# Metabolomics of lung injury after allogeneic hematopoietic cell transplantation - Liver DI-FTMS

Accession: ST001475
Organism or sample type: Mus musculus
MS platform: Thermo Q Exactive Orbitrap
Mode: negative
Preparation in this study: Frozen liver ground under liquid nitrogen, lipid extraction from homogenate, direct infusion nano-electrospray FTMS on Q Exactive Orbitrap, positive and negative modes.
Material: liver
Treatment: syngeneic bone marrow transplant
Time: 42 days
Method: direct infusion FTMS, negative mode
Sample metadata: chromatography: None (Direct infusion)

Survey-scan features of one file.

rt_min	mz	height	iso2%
7.97	817.536	6.0e5	-
7.97	827.587	2.0e5	-
7.97	804.582	1.2e5	-
7.97	921.752	1.1e5	-
7.97	1454.702	7.6e4	-
7.97	1522.691	7.3e4	-
7.97	773.535	6.3e4	-
7.97	911.797	6.1e4	-
8.06	829.593	1.2e5	-
8.15	917.737	1.1e5	-
8.15	905.777	1.1e5	-
8.15	925.766	7.1e4	-
8.15	317.226	6.8e4	-
8.24	287.142	1.3e5	-
8.24	173.442	1.3e5	-
8.24	831.599	6.3e4	-
8.24	860.618	6.1e4	-
8.33	854.596	9.3e4	-
8.33	916.725	9.2e4	-
8.33	816.520	6.7e4	-
8.42	817.536	5.8e5	-
8.51	1287.825	7.4e4	-
8.51	1004.826	6.8e4	-
8.60	265.148	2.7e5	-
8.60	917.737	9.3e4	-
8.69	1338.810	1.6e6	-
8.69	1271.809	5.3e5	-
8.69	1072.830	3.3e5	-
8.69	1074.827	1.2e5	-
8.69	475.290	8.9e4	-
8.69	1400.714	8.8e4	-
8.69	1568.775	8.2e4	-
8.69	1220.713	8.2e4	-
8.69	1590.793	7.7e4	-
8.69	152.312	7.6e4	-
8.69	799.535	7.6e4	-
8.69	163.422	6.4e4	-
8.78	1272.803	6.8e5	-
8.78	1324.814	1.2e5	-
8.78	1521.698	6.7e4	-
